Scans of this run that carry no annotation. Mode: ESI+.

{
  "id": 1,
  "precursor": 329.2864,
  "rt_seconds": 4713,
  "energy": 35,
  "productMz": [114.8766, 133.0318, 136.9648, 157.0400, 171.1422, 175.0183, 177.0265, 181.0644, 214.9419, 229.0191, 249.2352, 250.9707, 252.9859, 255.1072, 283.0381, 287.9828, 292.9794, 297.2039, 298.0363, 310.2472, 311.2694, 312.2546],
  "y": [27, 36, 45, 34, 61, 186, 60, 50, 26, 83, 58, 435, 1000, 194, 62, 48, 26, 156, 46, 29, 993, 92]
}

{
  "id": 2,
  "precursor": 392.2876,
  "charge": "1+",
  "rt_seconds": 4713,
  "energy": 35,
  "productMz": [123.1084, 148.9243, 150.0445, 167.0410, 187.0761, 260.0243, 261.0878, 261.7687, 268.7152, 279.1957, 280.1021, 282.7654, 293.0729, 298.1485, 331.3910, 334.2341, 346.0026, 356.7149, 361.8722, 374.2198, 375.2117, 377.7471],
  "y": [98, 1000, 333, 388, 77, 78, 107, 66, 61, 238, 190, 72, 73, 112, 63, 107, 103, 94, 107, 411, 381, 88]
}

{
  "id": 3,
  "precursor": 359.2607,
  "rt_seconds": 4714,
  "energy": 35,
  "productMz": [101.9595, 105.9884, 251.1595, 340.4089, 341.3583],
  "y": [21, 29, 14, 1000, 425]
}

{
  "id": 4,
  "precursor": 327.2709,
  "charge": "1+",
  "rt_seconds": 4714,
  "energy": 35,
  "productMz": [98.9324, 136.9889, 171.0482, 174.9331, 177.0673, 180.9884, 183.1693, 197.1031, 214.9887, 229.1992, 249.2889, 250.9890, 252.9677, 255.1982, 269.2971, 271.0203, 283.2945, 284.2058, 293.2661, 297.2352, 311.1385, 312.1161],
  "y": [32, 68, 47, 223, 76, 36, 93, 112, 52, 30, 42, 498, 905, 207, 66, 36, 50, 40, 59, 33, 1000, 84]
}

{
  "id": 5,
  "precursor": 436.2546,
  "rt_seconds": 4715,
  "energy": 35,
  "productMz": [124.1441, 137.0638, 183.1128, 231.1321, 234.2202, 250.0779, 252.8609, 264.1392, 303.2014, 314.2838, 355.1736, 357.9304, 362.2095, 375.0404, 377.0911, 378.3711, 394.2939, 399.8983, 401.0575, 404.7591, 418.2469, 419.3369],
  "y": [72, 54, 56, 70, 123, 80, 137, 63, 66, 107, 50, 54, 90, 107, 66, 201, 54, 163, 136, 145, 1000, 264]
}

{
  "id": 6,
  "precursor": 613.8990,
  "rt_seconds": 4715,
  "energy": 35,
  "productMz": [190.0967, 296.0386, 308.9750, 323.2620, 337.1766, 351.2109, 395.1020, 412.4880, 421.2868, 425.2804, 455.1552, 467.4868, 483.2867, 537.5027, 540.0735, 549.2815, 553.2081, 555.4802, 567.2097, 578.4924, 595.5798, 596.4223],
  "y": [305, 258, 292, 247, 318, 678, 238, 311, 315, 314, 253, 375, 388, 261, 298, 315, 313, 265, 666, 390, 1000, 501]
}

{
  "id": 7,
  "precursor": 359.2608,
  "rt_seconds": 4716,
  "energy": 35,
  "productMz": [102.0966, 105.9879, 251.2106, 315.3487, 323.3079, 340.3861, 341.3436],
  "y": [16, 34, 19, 28, 22, 1000, 519]
}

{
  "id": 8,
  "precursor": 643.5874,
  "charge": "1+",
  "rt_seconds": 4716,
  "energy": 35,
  "productMz": [264.2122, 267.1182, 269.2577, 290.0829, 299.3733, 323.0955, 356.2969, 367.3276, 379.0753, 407.8100, 423.4743, 426.4103, 471.5505, 513.5767, 527.5585, 547.7158, 569.0844, 585.2189, 607.5699, 613.7821, 624.9428, 625.7917],
  "y": [210, 234, 281, 195, 194, 333, 372, 221, 328, 213, 189, 235, 443, 375, 256, 219, 454, 204, 264, 573, 451, 1000]
}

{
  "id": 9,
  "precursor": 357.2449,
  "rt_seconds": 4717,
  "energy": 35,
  "productMz": [137.0660, 154.8805, 171.0689, 173.0491, 195.0903, 209.1233, 215.2599, 245.2023, 250.9595, 252.9319, 255.2133, 263.2574, 269.0433, 283.2395, 284.8272, 297.1090, 315.2268, 321.1727, 325.3036, 327.1642, 339.2421, 340.0139],
  "y": [18, 16, 18, 15, 17, 42, 13, 52, 20, 27, 30, 65, 14, 29, 19, 48, 18, 43, 16, 13, 1000, 34]
}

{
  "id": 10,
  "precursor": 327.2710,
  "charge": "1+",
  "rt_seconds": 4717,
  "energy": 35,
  "productMz": [97.0577, 98.9576, 122.9112, 137.0142, 144.9604, 169.0132, 174.9398, 177.0740, 183.0449, 187.2093, 197.2127, 215.0093, 228.9667, 239.1290, 251.0678, 252.8792, 255.0389, 269.2077, 281.3099, 292.9966, 297.3619, 311.1850],
  "y": [32, 41, 35, 125, 32, 43, 108, 51, 37, 31, 78, 48, 80, 29, 345, 900, 182, 47, 30, 28, 47, 1000]
}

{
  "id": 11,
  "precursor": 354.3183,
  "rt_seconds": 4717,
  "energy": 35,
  "productMz": [112.9052, 129.0796, 156.8745, 182.1366, 188.1756, 196.0629, 223.9380, 225.0964, 236.2803, 272.2410, 295.3522, 312.7061, 313.3607, 314.8466, 318.2316, 322.9485, 326.3908, 327.3220, 331.1265, 336.2385, 337.1867, 338.1610],
  "y": [12, 50, 21, 12, 23, 16, 38, 19, 12, 15, 69, 201, 1000, 13, 22, 14, 71, 12, 467, 963, 54, 21]
}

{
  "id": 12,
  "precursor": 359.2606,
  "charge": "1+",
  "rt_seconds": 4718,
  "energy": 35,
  "productMz": [102.0029, 106.0593, 133.1533, 214.9378, 221.2144, 247.2837, 251.2599, 271.1699, 313.1942, 315.2667, 323.3573, 340.3872, 341.3177, 342.1106],
  "y": [23, 48, 21, 13, 10, 13, 20, 12, 13, 29, 14, 1000, 676, 14]
}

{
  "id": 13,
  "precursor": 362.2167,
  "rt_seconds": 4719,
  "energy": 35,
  "productMz": [110.9394, 122.9706, 135.0434, 151.0154, 169.0840, 179.0861, 214.1187, 219.0807, 221.9490, 223.0337, 235.8647, 241.2292, 286.0660, 295.2231, 305.1101, 309.1870, 313.3721, 316.2983, 326.2654, 329.2412, 344.2966, 345.2345],
  "y": [112, 109, 69, 88, 117, 64, 42, 45, 49, 36, 51, 49, 108, 65, 55, 68, 61, 157, 147, 36, 1000, 398]
}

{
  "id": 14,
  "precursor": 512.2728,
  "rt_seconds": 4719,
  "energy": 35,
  "productMz": [221.2610, 268.0948, 280.2297, 282.3018, 309.7555, 322.9862, 326.3290, 327.1934, 364.2938, 381.9028, 399.1337, 430.8776, 434.3176, 452.4785, 461.4659, 462.9232, 468.2496, 476.1142, 477.1146, 481.1547, 494.2398, 495.2237],
  "y": [129, 401, 169, 134, 155, 280, 170, 335, 162, 409, 130, 152, 147, 368, 124, 247, 135, 301, 605, 175, 1000, 238]
}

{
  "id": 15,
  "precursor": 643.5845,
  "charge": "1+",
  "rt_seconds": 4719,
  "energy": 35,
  "productMz": [198.7809, 229.2764, 267.0865, 277.1831, 283.2346, 295.1390, 309.0396, 335.3120, 339.2842, 341.1169, 367.1531, 440.1973, 468.1427, 479.3947, 487.6852, 511.5015, 555.3964, 558.5159, 583.2650, 584.7597, 625.6022, 633.5661],
  "y": [238, 150, 219, 174, 163, 353, 484, 191, 302, 291, 220, 298, 244, 166, 240, 231, 270, 306, 230, 188, 1000, 234]
}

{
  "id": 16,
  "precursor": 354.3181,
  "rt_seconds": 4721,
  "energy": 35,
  "productMz": [111.0963, 129.0404, 266.9682, 295.2826, 296.0154, 313.2543, 318.2717, 326.0297, 327.1923, 329.7516, 331.1242, 332.0914, 336.2415, 337.1472],
  "y": [11, 40, 16, 88, 28, 1000, 12, 19, 18, 18, 374, 14, 779, 20]
}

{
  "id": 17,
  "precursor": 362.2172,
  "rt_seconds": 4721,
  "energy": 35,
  "productMz": [117.9350, 169.1603, 171.1481, 181.9843, 185.0505, 214.8990, 243.0466, 259.0690, 262.0895, 267.1464, 292.2893, 295.2892, 304.7571, 309.0659, 313.1347, 316.2079, 318.1247, 318.8032, 326.9091, 344.2160, 345.0425, 348.4076],
  "y": [109, 110, 95, 125, 99, 116, 150, 106, 218, 127, 115, 154, 204, 101, 243, 122, 571, 274, 229, 1000, 359, 111]
}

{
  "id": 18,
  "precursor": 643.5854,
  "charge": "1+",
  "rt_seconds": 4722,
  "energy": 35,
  "productMz": [209.1746, 237.2839, 295.2667, 311.2910, 325.0836, 437.2765, 441.3389, 466.4811, 471.1956, 485.2090, 513.3785, 525.1771, 527.4208, 569.4185, 579.2703, 583.2358, 585.4977, 588.1130, 607.5958, 611.4547, 620.0308, 625.4830],
  "y": [459, 305, 608, 305, 431, 389, 295, 373, 626, 482, 695, 368, 622, 334, 413, 747, 1000, 484, 548, 412, 359, 837]
}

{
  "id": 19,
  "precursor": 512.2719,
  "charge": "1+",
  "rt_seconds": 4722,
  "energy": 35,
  "productMz": [181.0674, 241.1704, 248.8395, 254.1068, 261.1193, 267.2155, 319.0584, 333.2897, 368.3649, 380.6975, 396.6970, 424.8093, 437.3683, 439.3855, 447.2291, 466.6543, 476.2300, 477.3585, 484.1398, 493.1695, 494.2411, 495.2213],
  "y": [189, 164, 145, 164, 144, 160, 163, 222, 144, 311, 162, 154, 469, 233, 193, 206, 1000, 350, 460, 370, 783, 251]
}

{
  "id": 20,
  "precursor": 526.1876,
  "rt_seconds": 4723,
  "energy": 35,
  "productMz": [235.0715, 294.2717, 337.1760, 349.4083, 362.4438, 366.3831, 393.2754, 421.0518, 422.4454, 434.5147, 438.1635, 450.1125, 464.8195, 468.1263, 473.0032, 480.1277, 484.8482, 491.6909, 495.4572, 507.3260, 508.4885, 509.3077],
  "y": [225, 374, 400, 135, 196, 115, 220, 183, 162, 154, 242, 111, 110, 221, 170, 108, 145, 108, 111, 1000, 258, 332]
}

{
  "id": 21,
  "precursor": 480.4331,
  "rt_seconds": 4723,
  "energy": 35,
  "productMz": [234.2011, 256.3202, 265.2392, 266.8219, 279.0523, 296.1334, 333.0497, 335.3852, 361.3050, 364.2648, 396.6799, 406.0094, 407.0322, 419.3014, 420.3874, 422.2159, 423.3497, 431.4865, 435.2368, 445.2368, 462.3957, 463.3005],
  "y": [98, 76, 66, 61, 67, 65, 79, 74, 59, 61, 93, 105, 79, 101, 244, 150, 82, 77, 188, 107, 1000, 491]
}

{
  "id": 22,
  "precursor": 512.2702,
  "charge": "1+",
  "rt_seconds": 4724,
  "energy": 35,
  "productMz": [233.2044, 277.2060, 351.3793, 352.0698, 352.8016, 379.2028, 399.1572, 405.6668, 410.3231, 412.1632, 417.0895, 423.7596, 424.4135, 439.2607, 452.0193, 454.1702, 463.4718, 466.1578, 477.3412, 494.1290, 495.0130, 503.5598],
  "y": [215, 273, 215, 220, 161, 145, 212, 187, 156, 144, 230, 278, 228, 273, 158, 368, 219, 200, 385, 1000, 970, 289]
}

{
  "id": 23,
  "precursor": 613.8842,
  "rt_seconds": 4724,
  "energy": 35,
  "productMz": [295.3584, 307.2040, 309.1378, 312.2120, 339.1743, 357.1935, 367.2101, 393.1356, 481.2144, 483.0525, 483.6953, 493.4894, 523.2068, 525.1034, 532.3009, 539.5355, 553.3776, 554.6801, 567.6083, 581.3835, 595.4271, 596.3447],
  "y": [188, 211, 213, 188, 322, 315, 304, 283, 341, 513, 230, 248, 220, 370, 197, 174, 444, 483, 191, 180, 1000, 641]
}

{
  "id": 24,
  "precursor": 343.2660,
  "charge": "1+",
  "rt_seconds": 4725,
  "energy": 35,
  "productMz": [307.1704, 325.2166],
  "y": [33, 1000]
}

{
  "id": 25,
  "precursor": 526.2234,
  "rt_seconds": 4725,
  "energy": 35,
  "productMz": [267.0285, 278.1476, 293.1184, 294.2844, 295.2377, 304.2187, 306.9786, 326.9993, 328.3586, 355.2513, 368.6515, 396.0118, 398.4313, 419.0787, 463.0982, 466.3157, 468.3378, 480.4818, 490.0258, 507.4514, 508.2547, 509.0021],
  "y": [295, 270, 486, 232, 200, 226, 405, 399, 295, 196, 225, 289, 222, 309, 450, 214, 399, 197, 476, 600, 1000, 353]
}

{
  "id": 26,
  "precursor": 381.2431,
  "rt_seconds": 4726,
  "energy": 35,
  "productMz": [123.1648, 183.1215, 205.0707, 209.0398, 223.1227, 249.2759, 253.1241, 267.0630, 279.1781, 293.1089, 307.1033, 319.3009, 321.2437, 323.1061, 327.0837, 335.2540, 339.7497, 345.3861, 346.1785, 349.2526, 363.2480, 364.3841],
  "y": [21, 17, 17, 19, 16, 16, 17, 18, 38, 19, 29, 12, 81, 55, 22, 38, 19, 27, 13, 14, 1000, 35]
}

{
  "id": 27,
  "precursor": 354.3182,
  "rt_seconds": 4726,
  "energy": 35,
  "productMz": [112.9412, 129.0379, 241.0309, 265.7096, 266.3155, 278.0331, 295.3134, 309.1410, 313.3004, 326.6633, 331.2286, 336.2710, 337.3717],
  "y": [12, 17, 14, 14, 14, 11, 66, 16, 1000, 23, 250, 707, 55]
}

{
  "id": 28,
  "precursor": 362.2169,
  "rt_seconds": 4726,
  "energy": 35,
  "productMz": [156.8822, 163.9246, 171.1110, 186.0825, 186.8234, 193.0861, 196.8995, 247.1904, 284.7626, 287.1512, 288.2399, 292.1775, 298.9087, 305.2676, 313.1956, 317.7761, 324.2650, 326.2099, 326.9509, 344.1930, 345.1462, 362.2118],
  "y": [154, 29, 55, 61, 35, 59, 40, 35, 31, 101, 42, 38, 104, 56, 83, 66, 35, 102, 102, 1000, 305, 100]
}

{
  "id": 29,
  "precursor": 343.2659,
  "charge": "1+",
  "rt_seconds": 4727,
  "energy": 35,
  "productMz": [247.0704, 307.2584, 325.2336],
  "y": [16, 33, 1000]
}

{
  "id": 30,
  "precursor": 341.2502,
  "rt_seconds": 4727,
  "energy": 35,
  "productMz": [108.9915, 121.0448, 123.0002, 135.1447, 146.8931, 149.1318, 156.9996, 161.0139, 173.1521, 175.1024, 182.9463, 187.0936, 217.2442, 231.0686, 245.2891, 247.2188, 295.2748, 299.2314, 305.2639, 323.2229],
  "y": [19, 36, 18, 44, 19, 17, 12, 23, 11, 11, 12, 12, 15, 14, 15, 53, 16, 20, 36, 1000]
}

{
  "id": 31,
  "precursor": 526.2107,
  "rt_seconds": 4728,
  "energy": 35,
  "productMz": [211.2542, 310.2885, 351.3782, 353.1849, 379.2712, 401.4444, 407.2997, 421.1198, 426.3284, 428.2790, 449.4695, 454.2825, 466.4835, 467.3561, 472.9289, 480.7657, 482.1017, 484.7740, 494.1715, 507.6019, 508.4337, 509.3470],
  "y": [99, 292, 111, 82, 124, 90, 81, 133, 169, 99, 81, 90, 124, 94, 116, 163, 94, 128, 192, 1000, 549, 793]
}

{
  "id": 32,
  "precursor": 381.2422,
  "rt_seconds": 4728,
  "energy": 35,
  "productMz": [123.0106, 193.0928, 209.0663, 233.2316, 237.2256, 263.2332, 277.0588, 278.9485, 281.3087, 287.2586, 293.1180, 303.0298, 305.2914, 307.2095, 317.1548, 321.2954, 323.3959, 335.1154, 363.2372],
  "y": [20, 21, 33, 13, 21, 19, 11, 36, 11, 14, 53, 12, 24, 34, 14, 31, 17, 12, 1000]
}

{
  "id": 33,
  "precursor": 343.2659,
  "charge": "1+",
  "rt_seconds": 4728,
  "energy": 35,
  "productMz": [283.1686, 295.2369, 308.3349, 309.2288, 313.0233, 326.2621, 327.2190],
  "y": [11, 17, 71, 20, 18, 1000, 127]
}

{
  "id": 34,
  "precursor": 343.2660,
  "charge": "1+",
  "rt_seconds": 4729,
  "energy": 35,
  "productMz": [307.2363, 325.2349],
  "y": [27, 1000]
}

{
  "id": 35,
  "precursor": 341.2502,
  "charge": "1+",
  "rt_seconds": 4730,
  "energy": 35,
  "productMz": [106.9625, 109.0567, 120.9427, 134.9908, 147.1430, 149.0231, 151.0365, 157.1666, 161.0623, 163.1066, 183.0453, 188.9998, 197.0644, 205.2465, 209.1191, 217.1218, 231.1494, 245.3072, 247.2720, 299.1837, 305.2577, 323.2329],
  "y": [12, 20, 35, 31, 20, 21, 12, 12, 18, 14, 14, 14, 12, 15, 16, 12, 17, 14, 49, 12, 34, 1000]
}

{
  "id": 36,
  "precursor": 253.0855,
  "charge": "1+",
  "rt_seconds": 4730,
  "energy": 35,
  "productMz": [94.9727, 108.9247, 122.9101, 128.9896, 147.1648, 151.0715, 152.1734, 167.1024, 176.9726, 185.2136, 189.1478, 193.1371, 195.1693, 197.0621, 207.2612, 211.8299, 217.0898, 225.0859, 234.9511, 236.0930, 237.9174, 239.1477],
  "y": [32, 45, 61, 52, 67, 1000, 45, 45, 68, 46, 31, 29, 112, 85, 31, 60, 95, 182, 427, 52, 101, 29]
}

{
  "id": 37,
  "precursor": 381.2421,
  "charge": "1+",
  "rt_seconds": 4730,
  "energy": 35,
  "productMz": [223.1680, 251.1685, 253.2341, 261.1621, 262.1963, 265.2562, 293.3308, 297.7642, 307.3269, 319.3144, 321.1982, 323.1299, 335.1852, 337.3769, 345.0666, 363.2456, 364.1024],
  "y": [14, 15, 24, 11, 13, 17, 69, 16, 24, 16, 40, 28, 58, 13, 39, 1000, 15]
}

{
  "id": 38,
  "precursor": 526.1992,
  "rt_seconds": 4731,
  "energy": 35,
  "productMz": [180.8292, 227.2802, 278.2092, 295.1274, 303.0280, 312.3282, 316.9958, 326.9528, 328.8350, 338.3275, 379.9200, 411.4085, 462.4775, 466.3683, 479.2891, 482.1580, 484.0104, 489.5597, 506.5571, 507.9119, 508.7597, 509.3896],
  "y": [150, 130, 200, 153, 112, 137, 119, 196, 159, 142, 237, 113, 172, 141, 220, 199, 166, 188, 292, 1000, 416, 156]
}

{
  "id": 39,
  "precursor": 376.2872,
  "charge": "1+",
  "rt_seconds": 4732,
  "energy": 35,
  "productMz": [121.9939, 161.1752, 198.0806, 234.1213, 239.0931, 250.0686, 255.3126, 263.9773, 270.3027, 275.1562, 285.2260, 299.0579, 313.3304, 326.3543, 331.1576, 333.3032, 335.1451, 340.9842, 344.2553, 354.9855, 358.9934, 367.3092],
  "y": [60, 76, 82, 40, 73, 40, 483, 85, 139, 87, 136, 212, 61, 185, 119, 57, 49, 763, 42, 86, 1000, 175]
}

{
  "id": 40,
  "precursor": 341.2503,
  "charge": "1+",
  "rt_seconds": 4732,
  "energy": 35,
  "productMz": [106.9648, 109.1049, 121.0783, 134.9643, 146.9767, 149.1184, 161.0266, 163.0576, 175.0480, 189.1457, 203.0240, 209.0244, 217.0880, 231.1312, 245.1640, 247.2371, 259.1758, 295.1134, 299.3107, 305.3492, 323.2351],
  "y": [11, 18, 28, 42, 18, 19, 25, 13, 10, 12, 12, 13, 14, 17, 21, 53, 11, 13, 19, 26, 1000]
}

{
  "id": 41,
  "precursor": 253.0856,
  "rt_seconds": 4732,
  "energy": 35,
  "productMz": [107.1375, 109.0354, 121.0034, 128.9732, 150.9807, 151.9294, 153.1319, 166.9320, 175.0801, 177.2011, 179.2084, 183.1421, 193.0085, 195.0675, 197.1261, 207.2557, 210.0964, 211.1270, 217.1041, 225.0557, 235.1107, 238.1512],
  "y": [36, 38, 35, 153, 1000, 54, 52, 45, 50, 69, 34, 49, 55, 100, 54, 52, 34, 76, 122, 188, 404, 125]
}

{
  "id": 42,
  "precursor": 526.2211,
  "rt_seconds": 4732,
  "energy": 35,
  "productMz": [263.1882, 268.1895, 322.1602, 323.6633, 326.0429, 354.0485, 355.6757, 392.9504, 409.1989, 445.1913, 463.1520, 465.8860, 468.5410, 478.3345, 491.3130, 494.0137, 499.8360, 507.4047, 508.4520, 509.3096, 516.5300, 517.1474],
  "y": [152, 178, 165, 670, 198, 163, 158, 145, 329, 116, 395, 159, 237, 159, 418, 254, 212, 1000, 482, 679, 118, 306]
}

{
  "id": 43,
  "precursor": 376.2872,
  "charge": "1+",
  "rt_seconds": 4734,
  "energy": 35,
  "productMz": [112.9793, 118.0446, 122.9980, 138.0077, 168.9512, 204.0317, 206.2126, 220.1701, 255.0918, 286.8735, 295.3391, 296.2068, 304.2178, 312.7541, 323.2045, 327.3377, 328.3413, 330.2565, 340.1620, 341.0642, 358.3560, 359.2464],
  "y": [18, 32, 26, 15, 46, 15, 15, 16, 27, 14, 28, 17, 20, 17, 17, 1000, 194, 26, 37, 233, 262, 100]
}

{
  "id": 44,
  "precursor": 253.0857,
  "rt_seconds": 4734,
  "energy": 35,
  "productMz": [109.0166, 120.9967, 123.0048, 125.1135, 129.0278, 149.1252, 151.0641, 152.0066, 166.9652, 168.9136, 174.9976, 176.9981, 178.9349, 192.7793, 197.0697, 207.0035, 211.1098, 212.0261, 217.1931, 225.1019, 235.2230, 238.1235],
  "y": [35, 36, 70, 33, 100, 31, 1000, 50, 66, 47, 57, 90, 67, 47, 84, 54, 86, 50, 102, 114, 415, 212]
}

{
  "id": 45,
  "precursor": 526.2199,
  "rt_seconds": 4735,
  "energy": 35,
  "productMz": [178.0821, 227.1173, 319.2714, 327.2767, 335.4020, 337.3367, 340.3484, 353.1973, 359.3647, 396.2686, 407.2550, 427.2948, 434.0643, 450.2848, 455.9880, 469.2302, 477.2039, 482.1446, 484.8395, 492.2037, 508.2103, 509.1841],
  "y": [309, 244, 408, 383, 209, 279, 194, 297, 312, 271, 292, 215, 391, 237, 209, 326, 182, 185, 237, 402, 1000, 442]
}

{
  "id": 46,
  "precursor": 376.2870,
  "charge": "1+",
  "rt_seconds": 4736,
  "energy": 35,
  "productMz": [122.0995, 122.9462, 149.0493, 156.9056, 169.0271, 255.1591, 257.1815, 267.0537, 283.0383, 311.1659, 326.4013, 327.3705, 328.2928, 331.0479, 333.3415, 338.3325, 339.3764, 341.0797, 344.8100, 357.4404, 358.3857, 359.3689],
  "y": [67, 31, 40, 35, 63, 87, 36, 34, 52, 32, 232, 1000, 335, 34, 34, 35, 45, 206, 37, 915, 382, 53]
}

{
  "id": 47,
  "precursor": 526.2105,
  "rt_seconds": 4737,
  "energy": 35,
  "productMz": [287.3553, 293.3189, 295.3009, 336.2024, 393.2373, 394.3840, 407.1509, 408.3561, 436.4132, 438.2656, 447.2698, 465.3630, 466.5272, 467.8547, 483.9169, 485.0655, 490.2111, 491.2462, 495.2857, 507.3900, 508.4155, 509.2841],
  "y": [111, 213, 137, 130, 129, 123, 210, 150, 119, 134, 118, 118, 257, 149, 148, 119, 282, 221, 118, 335, 1000, 393]
}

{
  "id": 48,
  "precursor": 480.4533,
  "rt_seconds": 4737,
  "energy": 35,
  "productMz": [213.0691, 242.8370, 350.1931, 364.2610, 374.7272, 379.1369, 393.1357, 406.2015, 418.0555, 420.2663, 421.2241, 427.4283, 428.7931, 434.4265, 435.1965, 436.5052, 438.0677, 444.4627, 452.9577, 462.3636, 463.2988, 465.4973],
  "y": [114, 118, 103, 105, 159, 95, 106, 155, 177, 93, 152, 92, 95, 116, 91, 91, 155, 382, 139, 1000, 451, 196]
}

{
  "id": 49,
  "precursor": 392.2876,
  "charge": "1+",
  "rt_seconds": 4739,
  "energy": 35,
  "productMz": [112.8923, 148.9466, 150.1272, 166.9834, 167.9958, 168.9202, 175.8707, 181.9802, 232.7501, 260.1377, 265.0108, 278.9097, 279.7974, 290.1014, 327.6882, 332.2363, 334.3139, 343.1754, 348.1559, 357.0966, 374.3528, 375.1860],
  "y": [54, 1000, 368, 372, 119, 70, 37, 58, 50, 67, 37, 37, 205, 50, 43, 87, 40, 117, 43, 68, 320, 229]
}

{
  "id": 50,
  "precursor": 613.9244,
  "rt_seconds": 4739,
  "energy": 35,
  "productMz": [253.0888, 269.0941, 276.9565, 311.0217, 329.2357, 335.2980, 349.0924, 367.3633, 381.1570, 407.2701, 467.4559, 471.5587, 483.2271, 484.2336, 488.4414, 525.4178, 539.3494, 553.4158, 568.0827, 586.0981, 595.4169, 596.3489],
  "y": [129, 121, 116, 139, 210, 123, 150, 217, 168, 234, 195, 147, 204, 129, 154, 388, 213, 169, 326, 180, 1000, 252]
}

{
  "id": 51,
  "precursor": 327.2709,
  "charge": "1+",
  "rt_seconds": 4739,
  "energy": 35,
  "productMz": [98.9628, 123.0007, 131.0252, 137.0591, 174.8856, 176.8600, 183.0627, 196.9636, 215.0296, 227.2098, 239.1262, 249.2061, 250.8749, 252.9908, 255.0714, 269.3095, 280.2881, 283.1082, 293.3347, 297.2376, 311.1671, 312.0446],
  "y": [50, 81, 51, 64, 164, 72, 50, 62, 76, 101, 61, 60, 515, 885, 206, 46, 47, 78, 79, 59, 1000, 87]
}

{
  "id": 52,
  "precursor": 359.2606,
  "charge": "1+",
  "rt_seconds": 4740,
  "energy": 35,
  "productMz": [106.0553, 118.9621, 122.9408, 125.0761, 211.2507, 214.9532, 233.2149, 237.1746, 246.2901, 251.2781, 255.0024, 257.0139, 281.1587, 283.1684, 285.3138, 300.9407, 313.3599, 315.1935, 318.0831, 323.2323, 340.6892, 341.4002],
  "y": [35, 27, 58, 28, 36, 21, 41, 30, 21, 79, 27, 21, 20, 33, 34, 19, 47, 43, 46, 95, 741, 1000]
}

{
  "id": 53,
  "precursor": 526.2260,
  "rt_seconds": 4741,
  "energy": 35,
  "productMz": [219.8506, 268.0764, 280.2689, 302.0817, 312.1489, 327.3509, 336.8163, 338.6978, 352.7092, 355.0876, 356.3324, 364.3395, 379.4503, 382.4720, 446.1185, 466.5428, 468.7054, 480.2256, 481.3652, 489.2423, 508.1222, 509.0904],
  "y": [146, 159, 206, 160, 138, 130, 172, 427, 396, 154, 130, 157, 236, 166, 277, 391, 303, 329, 158, 214, 222, 1000]
}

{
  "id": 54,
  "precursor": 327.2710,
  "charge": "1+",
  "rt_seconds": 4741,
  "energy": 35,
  "productMz": [98.8924, 130.9945, 137.0431, 174.9906, 176.9473, 181.1352, 183.1447, 197.0969, 201.1765, 215.0160, 222.9402, 250.2349, 251.0409, 252.9682, 255.1748, 271.0790, 283.0321, 288.0663, 293.3200, 297.3644, 311.1304, 312.1624],
  "y": [69, 32, 56, 160, 36, 65, 51, 48, 51, 43, 37, 31, 250, 559, 176, 55, 69, 33, 98, 58, 1000, 88]
}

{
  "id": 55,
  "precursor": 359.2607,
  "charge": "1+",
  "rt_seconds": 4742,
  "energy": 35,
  "productMz": [110.8638, 129.0899, 135.1597, 142.9635, 187.0353, 189.0488, 225.1264, 247.1676, 251.2112, 257.1463, 268.7919, 271.0234, 299.2893, 305.3545, 313.0974, 316.0002, 323.2762, 324.2344, 341.3216, 341.9535, 349.7370, 350.8820],
  "y": [21, 48, 24, 14, 56, 13, 19, 46, 35, 16, 17, 23, 13, 15, 41, 42, 47, 15, 1000, 22, 13, 36]
}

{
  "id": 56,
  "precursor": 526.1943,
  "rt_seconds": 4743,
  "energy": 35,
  "productMz": [236.9049, 239.1183, 264.3303, 297.1080, 312.0959, 322.9656, 337.4152, 377.2319, 392.8798, 421.4849, 425.2219, 430.2698, 463.1213, 465.4937, 466.2881, 467.4190, 481.2393, 489.3183, 491.2687, 505.8478, 507.3146, 508.1615],
  "y": [145, 153, 234, 197, 225, 247, 153, 147, 158, 156, 335, 219, 304, 650, 372, 389, 284, 158, 256, 227, 1000, 577]
}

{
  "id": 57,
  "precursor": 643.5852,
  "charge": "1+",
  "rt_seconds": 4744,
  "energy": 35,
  "productMz": [251.1201, 281.2580, 293.1085, 304.1848, 317.3169, 322.0478, 325.1622, 341.1740, 379.2432, 411.4727, 429.3940, 453.0984, 478.5535, 543.3529, 556.6562, 579.7318, 583.1971, 597.1533, 599.3914, 608.3789, 624.9695, 625.7128],
  "y": [248, 299, 228, 271, 150, 395, 152, 224, 321, 161, 160, 256, 162, 229, 226, 207, 320, 184, 393, 272, 1000, 364]
}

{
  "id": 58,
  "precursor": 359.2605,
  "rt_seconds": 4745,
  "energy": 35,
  "productMz": [105.8629, 177.0275, 197.1927, 203.1020, 214.8456, 251.2301, 265.1840, 268.2828, 269.1694, 271.2112, 281.0366, 282.3140, 285.1773, 305.3236, 316.0996, 323.2941, 324.0356, 331.8224, 341.2888, 342.1163, 343.2815, 350.3329],
  "y": [16, 42, 18, 14, 36, 203, 88, 18, 17, 29, 13, 18, 30, 16, 12, 64, 21, 17, 1000, 60, 13, 15]
}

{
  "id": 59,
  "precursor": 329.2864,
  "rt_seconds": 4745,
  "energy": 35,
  "productMz": [98.9347, 132.9964, 157.0595, 174.9614, 177.0091, 181.2102, 183.1460, 201.0716, 214.9979, 229.2561, 237.0074, 241.0458, 249.1792, 250.8106, 252.9176, 255.0848, 269.0463, 282.9920, 293.2504, 297.2986, 311.1582, 311.9332],
  "y": [49, 33, 24, 114, 109, 73, 46, 35, 92, 25, 49, 38, 44, 440, 883, 156, 65, 87, 74, 124, 1000, 46]
}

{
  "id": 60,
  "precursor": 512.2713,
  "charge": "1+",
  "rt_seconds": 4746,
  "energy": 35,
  "productMz": [199.2403, 250.1291, 251.3038, 305.0140, 323.1009, 337.1457, 374.2281, 394.1159, 410.3926, 414.3413, 417.1687, 422.4012, 449.4387, 452.3034, 453.2217, 454.4147, 459.3810, 466.1763, 471.6916, 476.7612, 494.0844, 495.0406],
  "y": [143, 130, 166, 169, 173, 243, 200, 100, 96, 97, 153, 377, 213, 244, 91, 277, 156, 329, 136, 342, 1000, 600]
}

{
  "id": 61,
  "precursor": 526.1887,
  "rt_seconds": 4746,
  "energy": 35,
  "productMz": [225.2875, 279.8449, 281.2526, 283.1290, 285.3516, 307.8109, 309.3024, 325.6509, 351.2424, 363.3806, 380.3621, 396.2834, 409.3245, 419.4932, 438.2938, 466.3047, 467.3205, 481.3358, 492.1601, 503.3033, 508.1948, 509.1890],
  "y": [288, 146, 205, 238, 197, 184, 261, 192, 294, 295, 224, 146, 237, 140, 432, 430, 302, 227, 264, 255, 1000, 679]
}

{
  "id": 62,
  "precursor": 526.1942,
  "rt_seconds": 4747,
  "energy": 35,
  "productMz": [179.0892, 209.2006, 279.1787, 289.2294, 311.2805, 321.2736, 351.1113, 363.4114, 381.3141, 424.9309, 435.3828, 449.9865, 466.2303, 468.2151, 477.2101, 484.5849, 493.5341, 503.5356, 507.2012, 508.3588, 509.3157, 516.4318],
  "y": [319, 172, 411, 371, 285, 250, 367, 275, 195, 282, 266, 265, 537, 507, 236, 451, 236, 257, 1000, 525, 569, 274]
}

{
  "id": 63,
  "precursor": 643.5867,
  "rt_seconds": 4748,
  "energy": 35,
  "productMz": [297.1407, 325.1861, 355.2749, 357.2451, 397.4142, 423.3997, 455.2048, 483.4892, 495.2654, 511.7606, 513.2639, 525.4760, 569.3520, 583.5423, 585.5440, 599.4902, 607.4178, 609.1895, 611.2913, 618.4695, 625.3051, 625.9568],
  "y": [276, 358, 268, 387, 429, 378, 625, 339, 327, 698, 586, 271, 560, 589, 550, 285, 361, 355, 311, 401, 1000, 371]
}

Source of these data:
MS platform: LTQ-FT (Thermo Fisher Scientific)
Sample: a blank or control run
Dataset: LC-MS analysis of parsley
